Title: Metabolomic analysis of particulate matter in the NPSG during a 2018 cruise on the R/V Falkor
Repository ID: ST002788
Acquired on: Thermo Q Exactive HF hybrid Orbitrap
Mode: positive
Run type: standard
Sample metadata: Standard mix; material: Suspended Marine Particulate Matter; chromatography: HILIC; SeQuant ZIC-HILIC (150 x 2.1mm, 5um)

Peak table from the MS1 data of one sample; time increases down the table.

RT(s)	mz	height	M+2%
109	263.118	1.8e5	-
109	246.170	1.2e5	-
109	229.172	1.1e5	-
109	243.084	1.0e5	-
109	357.154	9.6e4	-
109	358.260	8.8e4	-
109	149.133	5.5e4	-
109	275.139	5.5e4	-
109	281.177	5.2e4	-
110	303.113	1.1e5	-
110	199.133	8.7e4	-
110	113.096	6.0e4	-
110	193.144	5.8e4	-
110	340.250	5.0e4	-
110	305.128	4.8e4	-
110	126.041	4.5e4	-
111	388.254	2.8e5	-
111	294.191	2.3e5	-
111	203.091	2.3e5	-
111	155.107	2.2e5	-
111	310.186	1.8e5	-
111	637.308	6.2e4	-
111	338.217	6.2e4	-
111	320.111	5.2e4	-
112	132.132	2.7e5	-
112	266.160	1.7e5	-
112	119.071	1.6e5	-
112	289.097	1.4e5	-
112	213.148	1.1e5	-
112	332.170	9.6e4	-
112	322.150	9.3e4	-
112	302.160	8.5e4	-
112	327.277	6.6e4	-
112	392.289	6.4e4	-
112	396.319	5.7e4	-
112	344.281	5.7e4	-
112	93.041	5.7e4	-
112	357.190	5.1e4	-
112	308.260	5.1e4	-
112	152.128	4.4e4	-
113	129.055	2.3e5	-
113	147.065	2.2e5	-
113	136.157	1.9e5	-
113	101.024	1.9e5	-
113	128.107	9.4e4	-
113	177.127	8.1e4	-
113	360.201	7.3e4	-
113	273.102	7.1e4	-
113	326.271	5.6e4	-
113	212.164	5.4e4	-
113	243.207	5.2e4	-
113	103.087	5.2e4	-
113	228.159	4.7e4	-
114	155.070	1.7e5	-
114	320.170	1.6e5	-
114	219.123	1.6e5	-
114	336.165	1.4e5	-
114	204.066	1.2e5	-
114	297.094	1.1e5	-
114	301.097	1.1e5	-
114	345.287	8.5e4	-
114	434.186	7.6e4	-
114	192.113	6.4e4	-
114	379.318	6.0e4	-
114	108.056	5.5e4	-
114	112.084	5.5e4	-
114	175.112	5.3e4	-
114	153.127	5.1e4	-
114	157.170	5.0e4	-
114	318.155	4.2e4	-
115	338.181	2.7e5	-
115	380.325	1.2e5	-
115	85.077	5.5e4	-
115	251.985	5.4e4	-
115	297.169	5.4e4	-
115	418.243	5.0e4	-
116	300.202	2.8e5	-
116	283.175	1.5e5	-
116	259.117	1.2e5	-
116	69.034	5.7e4	-
116	165.127	5.4e4	-
116	172.105	5.3e4	-
116	201.076	4.6e4	-
117	143.107	7.2e4	-
117	327.179	5.2e4	-
118	226.180	2.9e5	-
118	119.071	1.9e5	-
118	192.159	1.3e5	-
118	280.175	1.2e5	-
118	172.133	7.1e4	-
118	279.171	6.6e4	-
118	219.989	4.3e4	-
119	244.191	2.3e5	-
119	257.100	1.7e5	-
119	235.093	1.3e5	-
119	185.117	1.3e5	-
119	554.166	1.2e5	-
119	252.144	8.5e4	-
119	390.249	6.4e4	-
119	196.133	5.6e4	-
119	153.102	4.8e4	-
119	151.148	4.8e4	-
119	343.174	4.7e4	-
119	196.097	4.7e4	-
119	304.212	4.6e4	-
121	256.175	1.7e5	-
121	311.102	9.5e4	-
121	191.107	4.9e4	-
122	245.186	2.1e5	-
122	144.044	5.5e4	-
123	329.222	2.1e5	-
123	313.996	5.8e4	-
123	231.116	5.0e4	-
123	287.148	4.9e4	-
123	226.144	4.3e4	-
124	133.050	1.8e5	-
124	152.128	1.2e5	-
124	385.110	8.1e4	-
124	96.089	4.4e4	-
124	117.091	7.3e4	-
125	205.107	6.2e4	-
125	230.175	4.8e4	-
125	127.112	4.8e4	-
126	148.097	1.7e5	-
126	195.069	8.8e4	-
126	212.149	7.6e4	-
126	93.041	6.1e4	-
126	121.966	5.2e4	-
126	183.138	4.6e4	-
126	167.154	4.2e4	-
127	302.196	1.7e5	-
127	212.164	6.1e4	-
127	350.145	6.0e4	-
127	263.142	5.8e4	-
128	253.191	6.6e4	-
128	245.102	5.8e4	-
128	192.102	4.1e4	-
129	312.112	1.1e5	-
129	520.182	7.0e4	-
130	380.197	1.2e5	-
131	210.160	1.8e5	-
131	205.190	1.7e5	-
131	219.175	1.7e5	-
131	334.150	1.4e5	-
131	187.144	1.3e5	-
131	357.254	1.3e5	-
131	213.112	1.2e5	-
131	169.050	1.1e5	-
131	262.129	9.4e4	-
131	359.266	8.6e4	-
131	302.207	8.6e4	-
131	179.143	4.5e4	-
132	213.076	3.0e5	-
132	120.081	2.5e5	-
132	165.091	2.2e5	-
132	308.170	2.1e5	-
132	167.107	1.9e5	-
132	208.097	1.9e5	-
132	125.096	1.9e5	-
132	199.097	1.8e5	-
132	358.260	1.8e5	-
132	201.112	1.7e5	-
132	243.123	1.6e5	-
132	111.044	1.5e5	-
132	95.050	1.5e5	-
132	166.086	1.4e5	-
132	225.112	1.4e5	-
132	258.134	1.3e5	-
132	227.091	1.2e5	-
132	198.149	1.0e5	-
132	318.155	9.4e4	-
132	169.133	9.1e4	-
132	229.107	8.5e4	-
132	306.154	7.3e4	-
132	296.170	7.0e4	-
132	143.070	6.9e4	-
132	83.050	6.9e4	-
132	273.133	6.8e4	-
132	340.197	6.4e4	-
132	96.081	6.3e4	-
132	207.102	6.2e4	-
132	273.102	5.1e4	-
132	253.105	5.1e4	-
132	390.248	5.0e4	-
132	228.159	4.9e4	-
132	136.076	4.7e4	-
133	280.139	2.6e5	-
133	120.066	1.4e5	-
133	181.086	1.3e5	-
133	347.103	8.3e4	-
133	245.139	8.0e4	-
133	332.170	5.5e4	-
133	274.128	5.3e4	-
134	151.096	2.3e5	-
134	127.075	2.1e5	-
134	153.055	1.7e5	-
134	151.087	1.4e5	-
134	247.166	1.4e5	-
134	210.112	1.0e5	-
134	125.090	7.3e4	-
134	226.107	7.2e4	-
134	138.066	6.5e4	-
134	94.546	3.0e5	-
134	185.081	2.1e5	-
134	215.092	1.8e5	-
134	167.071	1.0e5	-
134	315.301	8.3e4	-
134	242.139	6.6e4	-
134	175.179	6.5e4	-
135	129.055	2.2e5	-
135	250.054	1.3e5	-
135	217.160	1.1e5	-
135	168.123	1.0e5	-
135	124.037	1.0e5	-
135	87.092	7.2e4	-
135	101.026	7.1e4	-
135	244.118	6.9e4	-
135	360.201	6.6e4	-
135	198.112	5.6e4	-
135	178.123	5.6e4	-
135	240.123	4.8e4	-
136	112.076	2.6e5	-
136	225.207	1.5e5	-
136	212.128	1.4e5	-
136	202.108	8.2e4	-
136	96.056	8.2e4	-
136	103.087	7.2e4	-
136	142.123	6.5e4	-
137	272.149	5.3e4	-
138	357.098	7.3e4	-
139	111.039	6.9e4	-
139	227.212	6.1e4	-
139	143.067	6.0e4	-
139	136.076	5.9e4	-
139	195.069	5.8e4	-
140	182.118	1.4e5	-
140	166.071	1.3e5	-
140	180.044	8.9e4	-
140	168.102	7.6e4	-
140	106.065	6.7e4	-
140	253.191	6.3e4	-
140	108.056	6.3e4	-
140	147.080	5.5e4	-
141	124.076	2.6e5	-
141	313.000	1.3e5	-
141	76.076	1.1e5	-
141	200.128	1.0e5	-
141	142.054	9.2e4	-
141	181.026	8.8e4	-
141	138.102	8.1e4	-
141	187.144	7.7e4	-
141	237.123	6.7e4	-
141	336.129	6.4e4	-
141	266.124	6.1e4	-
141	101.108	5.8e4	-
141	133.086	5.6e4	-
141	165.063	5.5e4	-
142	103.039	2.8e5	-
142	210.061	2.4e5	-
142	269.134	1.8e5	-
142	199.041	1.5e5	-
142	288.108	1.4e5	-
142	194.085	1.4e5	-
142	207.106	1.4e5	-
142	197.009	1.2e5	-
142	228.072	9.8e4	-
142	172.116	9.2e4	-
142	102.022	8.1e4	-
142	271.985	7.5e4	-
142	100.040	6.7e4	-
142	158.015	6.7e4	-
142	318.075	6.2e4	-
142	374.217	6.1e4	-
142	236.149	6.0e4	-
142	264.192	6.0e4	-
142	273.133	5.3e4	-
142	240.179	5.2e4	-
142	199.133	5.2e4	-
142	158.081	5.1e4	-
142	153.102	4.9e4	-
142	410.238	4.9e4	-
142	129.066	4.4e4	-
143	208.118	2.8e5	-
143	101.024	1.3e5	-
143	174.112	1.3e5	-
143	140.004	1.0e5	-
143	269.010	8.5e4	-
143	172.097	8.4e4	-
143	153.077	7.9e4	-
143	167.068	6.9e4	-
143	193.050	6.5e4	-
143	252.144	6.1e4	-
143	196.097	5.8e4	-
143	316.212	5.6e4	-
143	201.039	5.2e4	-
143	119.090	4.8e4	-
143	183.028	2.8e5	-
143	402.119	1.5e5	-
143	102.055	1.3e5	-
143	100.112	9.8e4	-
143	69.034	9.2e4	-
143	165.063	7.9e4	-
143	313.164	6.3e4	-
143	159.113	5.7e4	-
143	360.019	5.1e4	-
144	239.175	3.0e5	-
144	151.061	1.4e5	-
144	593.135	1.0e5	-
144	226.022	5.3e4	-
145	234.097	2.3e5	-
145	609.130	1.7e5	-
145	124.004	1.2e5	-
145	119.035	1.1e5	-
145	103.051	9.5e4	-
145	549.080	9.0e4	-
145	150.091	7.8e4	-
145	160.097	6.8e4	-
145	126.078	6.7e4	-
145	138.027	6.2e4	-
145	217.071	6.0e4	-
145	227.018	5.9e4	-
145	216.086	5.7e4	-
145	157.097	5.3e4	-
145	171.121	4.9e4	-
145	166.083	4.7e4	-
146	163.033	1.1e5	-
146	239.021	9.5e4	-
146	88.051	6.3e4	-
146	165.051	5.2e4	-
146	115.123	5.0e4	-
147	95.049	7.4e4	-
147	155.982	6.9e4	-
147	141.000	6.8e4	-
147	79.022	6.1e4	-
147	269.987	5.7e4	-
147	136.022	5.3e4	-
147	88.040	5.1e4	-
148	71.050	5.4e4	-
149	158.027	6.6e4	-
149	219.989	6.4e4	-
149	296.772	5.4e4	-
149	390.212	5.4e4	-
150	125.060	2.4e5	-
150	186.160	5.9e4	-
150	376.196	4.3e4	-
151	313.044	7.5e4	-
151	357.191	6.7e4	-
151	95.049	6.7e4	-
151	178.123	6.1e4	-
151	424.254	5.1e4	-
151	151.148	4.9e4	-
152	413.987	6.2e4	-
152	150.103	6.0e4	-
152	123.408	5.2e4	-
152	225.149	4.8e4	-
152	80.050	2.4e5	-
152	118.123	6.7e4	-
152	313.143	6.6e4	-
152	277.199	6.2e4	-
152	105.954	5.9e4	-
152	350.181	5.9e4	-
152	327.180	5.6e4	-
152	175.112	4.7e4	-
152	244.191	4.5e4	-
153	96.045	1.4e5	-
153	192.095	7.7e4	-
153	112.087	6.5e4	-
153	121.966	6.5e4	-
153	442.868	5.1e4	-
154	305.128	1.9e5	-
154	119.061	1.3e5	-
154	164.082	1.2e5	-
154	90.092	8.9e4	-
154	227.078	8.8e4	-
154	79.042	6.8e4	-
154	149.133	5.4e4	-
154	295.190	5.3e4	-
154	239.164	5.0e4	-
155	367.094	1.9e5	-
155	188.071	1.0e5	-
155	241.003	6.0e4	-
156	87.092	5.2e4	-
157	309.154	8.3e4	-
157	95.049	7.3e4	-
157	273.170	4.6e4	-
157	306.132	4.3e4	-
158	209.154	5.6e4	-
158	165.063	5.4e4	-
159	292.014	2.8e5	-
159	243.207	6.2e4	-
159	224.128	5.4e4	-
159	126.091	5.3e4	-
160	97.040	1.2e5	-
160	418.243	7.4e4	-
160	311.185	6.8e4	-
160	434.275	4.5e4	-
161	114.066	4.6e4	-
161	450.270	4.5e4	-
162	227.316	4.6e4	-
162	73.077	4.4e4	-
